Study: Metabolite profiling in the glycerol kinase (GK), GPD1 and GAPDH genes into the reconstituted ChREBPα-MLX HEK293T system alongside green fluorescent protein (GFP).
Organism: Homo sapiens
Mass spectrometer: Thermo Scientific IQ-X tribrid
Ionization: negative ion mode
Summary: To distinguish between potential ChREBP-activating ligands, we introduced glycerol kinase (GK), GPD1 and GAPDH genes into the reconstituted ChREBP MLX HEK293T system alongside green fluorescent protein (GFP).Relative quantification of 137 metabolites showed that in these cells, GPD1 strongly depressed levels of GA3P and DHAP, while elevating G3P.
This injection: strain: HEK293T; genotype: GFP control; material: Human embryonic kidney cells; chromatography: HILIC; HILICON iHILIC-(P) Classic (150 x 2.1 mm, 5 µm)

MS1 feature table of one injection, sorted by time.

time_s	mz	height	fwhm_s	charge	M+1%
334	184.098	9.7e4	9	1	10
334	246.057	9.0e4	48	1	10
334	552.765	5.1e4	9	2	67
334	330.167	3.5e4	12	-	-
334	276.931	2.9e4	17	-	-
334	402.134	2.5e4	14	-	-
334	242.078	1.8e4	9	-	-
334	329.922	1.8e4	18	-	-
334	155.057	1.5e4	9	-	-
334	174.053	1.2e4	8	-	-
336	135.030	2.0e5	18	1	5
336	92.928	1.8e5	23	-	-
336	418.183	1.8e5	14	1	15
336	87.009	1.7e5	11	-	-
336	76.970	1.7e5	9	-	-
336	74.025	1.6e5	6	-	-
336	110.899	1.5e5	22	-	-
336	94.925	1.3e5	22	-	-
336	78.959	1.2e5	17	-	-
336	153.030	1.1e5	9	-	-
336	259.130	7.0e4	20	1	12
336	87.056	7.0e4	8	-	-
336	169.098	6.8e4	41	1	10
336	129.067	6.6e4	8	-	-
336	85.004	6.2e4	11	-	-
336	212.069	5.3e4	45	-	-
336	277.015	5.1e4	11	1	11
336	454.159	4.5e4	12	1	19
336	102.056	4.4e4	11	-	-
336	116.017	4.3e4	26	-	-
336	201.088	3.8e4	21	-	-
336	367.118	3.5e4	14	-	-
336	154.975	3.5e4	34	-	-
336	114.902	3.4e4	21	-	-
336	75.009	3.3e4	8	-	-
336	80.965	3.3e4	9	-	-
336	293.114	3.3e4	11	-	-
336	204.064	2.8e4	11	-	-
336	258.921	2.8e4	17	-	-
336	236.060	2.7e4	18	-	-
336	249.055	2.5e4	23	-	-
336	71.014	2.4e4	8	-	-
336	178.018	2.2e4	27	-	-
336	261.041	2.0e4	12	-	-
336	116.051	1.9e4	8	-	-
336	246.044	1.9e4	20	-	-
336	199.072	1.8e4	9	-	-
336	85.029	1.5e4	11	-	-
336	82.030	1.4e4	11	-	-
336	73.029	1.4e4	12	-	-
336	228.099	1.3e4	18	-	-
336	159.093	1.2e4	6	-	-
336	183.041	1.2e4	8	-	-
336	347.036	1.2e4	6	-	-
337	113.036	1.8e5	15	-	-
337	209.934	9.3e4	49	1	13
337	287.125	8.6e4	8	1	11
337	312.908	8.5e4	17	1	20
337	180.033	7.8e4	20	-	-
337	185.022	7.7e4	11	-	-
337	172.958	7.7e4	46	-	-
337	239.059	7.3e4	11	1	16
337	330.919	6.4e4	18	1	26
337	198.954	6.4e4	14	-	-
337	96.972	5.1e4	9	-	-
337	252.941	3.8e4	14	-	-
337	447.209	3.8e4	11	-	-
337	336.898	3.6e4	15	1	19
337	671.325	3.3e4	9	1	33
337	128.039	3.2e4	15	-	-
337	112.896	2.9e4	23	-	-
337	301.140	2.7e4	8	-	-
337	342.167	2.4e4	14	-	-
337	654.310	2.4e4	9	-	-
337	212.928	2.2e4	49	-	-
337	196.065	2.1e4	32	-	-
337	142.087	2.1e4	14	-	-
337	234.931	2.0e4	15	-	-
337	197.958	2.0e4	14	-	-
337	311.912	1.8e4	17	-	-
337	329.146	1.8e4	9	-	-
337	99.045	1.7e4	17	-	-
337	275.104	1.6e4	8	-	-
337	248.071	1.5e4	11	-	-
337	254.938	1.5e4	17	-	-
337	233.924	1.4e4	38	-	-
337	94.983	1.4e4	11	-	-
337	346.055	1.3e4	32	-	-
337	302.118	1.2e4	15	-	-
339	180.052	2.3e4	8	-	-
340	116.072	1.6e5	12	-	-
340	244.094	1.0e5	9	1	9
340	158.082	7.9e4	12	1	8
340	188.093	6.6e4	12	-	-
340	283.104	5.0e4	9	-	-
340	141.067	4.8e4	14	-	-
340	174.947	3.6e4	25	-	-
340	114.020	3.0e4	20	-	-
340	314.101	2.3e4	11	-	-
340	211.108	2.1e4	23	-	-
340	154.947	1.8e4	34	-	-
340	343.162	1.3e4	14	-	-
342	278.124	2.0e5	9	1	12
342	269.054	1.3e5	8	1	9
342	132.946	6.0e4	22	-	-
342	221.093	2.6e4	8	-	-
342	143.046	2.4e4	8	-	-
342	165.837	1.8e4	29	-	-
342	163.840	1.7e4	29	-	-
342	319.045	1.4e4	9	-	-
343	283.068	4.2e4	9	-	-
343	137.035	1.7e4	17	-	-
343	363.141	1.5e4	8	-	-
345	190.072	6.0e4	11	1	7
345	109.041	2.2e4	12	-	-
345	134.943	1.9e4	22	-	-
345	181.050	1.3e4	20	-	-
348	215.067	1.5e5	9	1	8
348	237.024	1.1e5	13	-	-
348	256.035	1.8e4	14	-	-
348	315.100	1.8e4	6	-	-
348	219.013	1.6e4	11	-	-
348	70.946	1.5e4	17	-	-
348	444.120	1.3e4	8	-	-
348	193.017	1.2e4	16	-	-
350	151.061	1.4e5	11	1	6
350	415.089	3.3e4	12	-	-
350	236.028	2.7e4	13	-	-
350	128.892	2.0e4	16	-	-
350	187.045	1.7e4	11	-	-
350	192.041	1.7e4	14	-	-
350	259.075	1.2e4	20	-	-
351	130.889	2.0e4	17	-	-
351	140.976	1.4e4	17	-	-
353	311.115	1.6e5	11	1	12
353	254.038	1.3e5	14	-	-
353	310.119	4.0e4	11	-	-
353	432.162	2.9e4	9	1	22
353	414.092	1.6e4	12	-	-
353	142.973	1.3e4	16	-	-
354	226.083	5.3e4	9	-	-
354	171.066	4.8e4	9	-	-
354	352.087	4.6e4	11	1	15
354	152.048	3.2e4	5	-	-
354	177.057	3.1e4	12	-	-
354	388.172	1.7e4	8	-	-
354	351.091	1.3e4	8	-	-
356	333.012	1.6e5	16	1	14
356	228.010	1.0e5	11	1	7
356	292.104	9.7e4	8	-	-
356	275.070	7.6e4	8	-	-
356	798.333	6.1e4	8	1	47
356	332.015	4.4e4	16	-	-
356	185.022	3.7e4	12	-	-
356	165.019	3.6e4	9	-	-
356	276.091	2.6e4	11	-	-
356	265.015	1.9e4	8	-	-
356	162.023	1.6e4	16	-	-
356	295.011	1.3e4	9	-	-
357	216.099	8.5e4	11	-	-
357	296.007	4.5e4	12	-	-
357	450.172	3.2e4	8	-	-
357	373.984	3.1e4	8	-	-
357	259.059	2.5e4	14	-	-
357	217.108	2.0e4	9	-	-
357	276.126	2.0e4	6	-	-
357	252.000	2.0e4	8	-	-
357	410.989	1.3e4	16	-	-
359	286.912	1.4e5	35	-	-
359	232.924	9.0e4	35	-	-
359	288.909	6.1e4	37	-	-
359	268.901	4.8e4	9	-	-
359	187.061	3.9e4	8	-	-
359	312.908	3.7e4	9	-	-
359	378.097	3.1e4	8	-	-
359	336.898	2.8e4	6	-	-
359	143.071	2.3e4	9	-	-
359	287.911	2.1e4	40	-	-
359	270.898	2.0e4	9	-	-
359	214.048	1.8e4	20	-	-
359	356.146	1.7e4	9	-	-
359	440.144	1.6e4	15	-	-
359	314.905	1.5e4	9	-	-
359	224.093	1.5e4	15	-	-
359	263.055	1.5e4	8	-	-
359	364.889	1.4e4	31	-	-
359	254.103	1.3e4	14	-	-
360	175.072	1.9e5	9	1	6
360	315.131	4.1e4	8	-	-
360	404.167	3.6e4	14	1	19
360	151.026	2.3e4	12	-	-
360	199.054	1.8e4	8	-	-
360	220.083	1.6e4	12	-	-
360	548.203	1.6e4	6	-	-
360	413.204	1.5e4	9	-	-
360	277.032	1.3e4	8	-	-
360	260.060	1.3e4	6	-	-
360	228.087	1.3e4	12	-	-
362	293.114	9.0e4	8	1	16
362	103.999	6.7e4	8	-	-
362	502.215	5.5e4	6	-	-
362	238.039	5.1e4	9	-	-
362	319.097	5.0e4	9	-	-
362	78.986	4.3e4	11	-	-
362	361.007	3.6e4	9	-	-
362	201.124	3.2e4	9	-	-
362	216.010	2.1e4	8	-	-
364	272.036	9.2e4	8	-	-
364	260.088	8.3e4	8	-	-
364	249.055	6.0e4	8	-	-
364	303.119	3.5e4	11	-	-
364	274.033	3.4e4	8	-	-
364	277.086	2.2e4	12	-	-
364	299.136	1.9e4	9	-	-
364	331.984	1.8e4	6	-	-
364	262.075	1.6e4	6	-	-
365	217.083	1.7e5	12	-	-
365	206.067	1.3e5	7	-	-
365	232.082	5.4e4	9	-	-
365	246.080	4.7e4	9	-	-
365	110.061	3.5e4	9	-	-
365	187.072	2.5e4	14	-	-
365	316.151	1.7e4	14	-	-
365	162.041	1.6e4	15	-	-
367	101.024	1.9e5	4	1	9
367	81.046	1.3e5	7	-	-
367	71.014	1.3e5	4	-	-
367	125.035	1.2e5	7	-	-
367	297.004	9.7e4	7	-	-
367	237.124	9.6e4	22	1	11
367	169.834	7.0e4	10	-	-
367	215.055	6.8e4	13	-	-
367	289.086	6.8e4	7	-	-
367	158.046	5.9e4	9	-	-
367	279.098	5.2e4	15	-	-
367	292.072	4.2e4	7	-	-
367	305.081	4.1e4	9	-	-
367	171.831	4.0e4	10	-	-
367	327.181	2.8e4	12	-	-
367	273.098	2.8e4	9	-	-
367	337.086	2.5e4	10	-	-
367	417.179	1.9e4	18	-	-
367	231.087	1.7e4	19	-	-
367	290.070	1.7e4	7	-	-
367	229.108	1.6e4	20	-	-
367	221.066	1.6e4	7	-	-
367	399.188	1.5e4	9	-	-
367	170.082	1.4e4	15	-	-
367	212.093	1.4e4	8	-	-
367	219.087	1.4e4	22	-	-
368	242.078	2.1e5	7	1	9
368	293.010	2.0e5	6	-	-
368	134.865	1.9e5	16	-	-
368	89.027	1.8e5	15	-	-
368	129.038	1.7e5	7	-	-
368	293.068	1.5e5	7	1	14
368	302.105	1.2e5	10	1	19
368	188.075	1.0e5	12	-	-
368	136.892	1.0e5	16	-	-
368	136.863	8.2e4	15	-	-
368	276.109	8.1e4	7	-	-
368	85.004	7.5e4	9	-	-
368	147.030	7.5e4	13	-	-
368	338.082	7.4e4	10	1	22
368	295.007	6.8e4	6	-	-
368	167.836	6.5e4	9	-	-
368	130.957	6.3e4	13	-	-
368	274.999	5.9e4	7	-	-
368	265.148	5.4e4	24	-	-
368	98.025	5.2e4	16	-	-
368	239.023	4.7e4	7	-	-
368	227.104	4.5e4	15	-	-
368	128.072	4.3e4	13	-	-
368	312.085	4.1e4	6	-	-
368	87.045	4.1e4	12	-	-
368	256.989	3.5e4	9	-	-
368	103.040	3.3e4	16	-	-
368	156.066	3.2e4	10	-	-
368	150.033	3.2e4	13	-	-
368	144.085	3.0e4	12	-	-
368	148.991	2.9e4	7	-	-
368	86.025	2.7e4	10	-	-
368	221.012	2.5e4	7	-	-
368	301.109	2.3e4	6	-	-
368	89.031	2.3e4	15	-	-
368	276.996	2.2e4	7	-	-
368	282.084	2.2e4	10	-	-
368	217.071	2.2e4	9	-	-
368	309.170	1.9e4	27	-	-
368	104.035	1.8e4	15	-	-
368	215.092	1.8e4	16	-	-
368	318.061	1.8e4	12	-	-
368	173.045	1.6e4	16	-	-
368	100.004	1.6e4	16	-	-
368	140.072	1.6e4	10	-	-
368	198.077	1.6e4	7	-	-
368	500.236	1.6e4	9	-	-
368	175.061	1.5e4	6	-	-
368	247.082	1.4e4	10	-	-
368	103.015	1.4e4	16	-	-
368	202.083	1.3e4	16	-	-
368	257.103	1.3e4	12	-	-
368	505.215	1.3e4	6	-	-
368	158.028	1.2e4	15	-	-
368	239.140	1.2e4	7	-	-
369	245.114	1.1e5	12	1	11
369	292.031	6.2e4	10	-	-
369	246.045	6.0e4	12	-	-
369	259.082	2.0e4	7	-	-
369	137.024	1.7e4	13	-	-
369	201.077	1.6e4	19	-	-
369	131.071	1.5e4	15	-	-
369	265.038	1.5e4	6	-	-
369	138.860	1.4e4	16	-	-
369	308.187	1.3e4	16	-	-
371	89.023	1.2e5	16	-	-
371	112.040	4.5e4	13	-	-
371	107.035	4.3e4	6	-	-
371	189.077	3.3e4	13	-	-
371	89.033	2.2e4	18	-	-
371	83.014	1.6e4	12	-	-
371	147.066	1.3e4	12	-	-
372	290.099	1.3e5	6	-	-
372	337.095	1.3e5	6	-	-
372	118.992	1.3e5	10	-	-
372	130.051	9.7e4	15	-	-
372	76.970	8.6e4	10	-	-
372	273.109	8.5e4	6	-	-
372	191.019	6.0e4	12	-	-
372	127.015	5.5e4	15	-	-
372	207.979	5.1e4	10	-	-
372	125.024	4.8e4	12	-	-
372	73.029	4.7e4	13	-	-
372	95.014	4.0e4	9	-	-
372	230.078	3.8e4	7	-	-
372	135.895	3.7e4	18	-	-
372	422.178	2.7e4	9	-	-
372	170.997	2.7e4	22	-	-
372	80.965	2.5e4	16	-	-
372	174.023	2.5e4	10	-	-
372	355.097	2.2e4	7	-	-
372	433.193	2.0e4	9	-	-
372	167.046	1.9e4	10	-	-
372	122.025	1.5e4	15	-	-
372	164.035	1.4e4	18	-	-
374	247.040	2.1e5	9	-	-
374	110.899	1.9e5	15	-	-
374	231.081	1.9e5	6	-	-
374	288.778	1.7e5	16	-	-
374	129.056	1.6e5	13	1	8
374	126.031	1.5e5	15	-	-
374	116.035	1.5e5	15	1	7
374	162.982	1.5e5	15	-	-
374	209.067	1.5e5	6	-	-
374	259.130	1.4e5	9	1	11
374	193.013	1.3e5	6	-	-
374	126.905	1.3e5	13	-	-
374	109.077	1.3e5	7	-	-
374	170.833	1.1e5	9	-	-
374	74.025	1.1e5	15	-	-
374	317.099	1.1e5	6	-	-
374	178.051	1.1e5	28	-	-
374	114.031	9.7e4	7	-	-
374	88.004	9.7e4	13	-	-
374	126.998	9.6e4	15	-	-
374	217.017	8.4e4	7	-	-
374	158.082	8.2e4	15	-	-
374	260.089	8.1e4	7	-	-
374	361.007	7.3e4	9	-	-
374	164.012	7.2e4	13	-	-
374	134.047	6.8e4	13	-	-
374	85.029	6.8e4	12	-	-
374	168.836	6.5e4	7	-	-
374	172.830	6.0e4	7	-	-
374	205.052	5.9e4	9	-	-
374	115.040	5.8e4	15	-	-
374	205.083	5.7e4	9	-	-
374	290.775	5.5e4	15	-	-
374	153.067	5.4e4	6	-	-
374	204.087	4.8e4	7	-	-
374	217.020	4.8e4	7	-	-
374	195.010	4.6e4	7	-	-
374	84.009	4.4e4	10	-	-
374	209.976	4.2e4	12	-	-
374	311.047	4.1e4	6	-	-
374	397.116	4.0e4	7	-	-
374	262.061	4.0e4	15	-	-
374	240.088	3.9e4	6	-	-
374	212.023	3.9e4	7	-	-
374	302.066	3.6e4	16	-	-
374	166.009	3.5e4	13	-	-
374	109.041	3.4e4	10	-	-
374	174.828	3.0e4	7	-	-
374	156.030	2.8e4	15	-	-
374	140.010	2.3e4	9	-	-
374	203.092	2.3e4	7	-	-
374	99.926	2.2e4	16	-	-
374	215.869	2.2e4	10	-	-
374	254.080	2.2e4	22	-	-
374	133.014	2.1e4	10	-	-
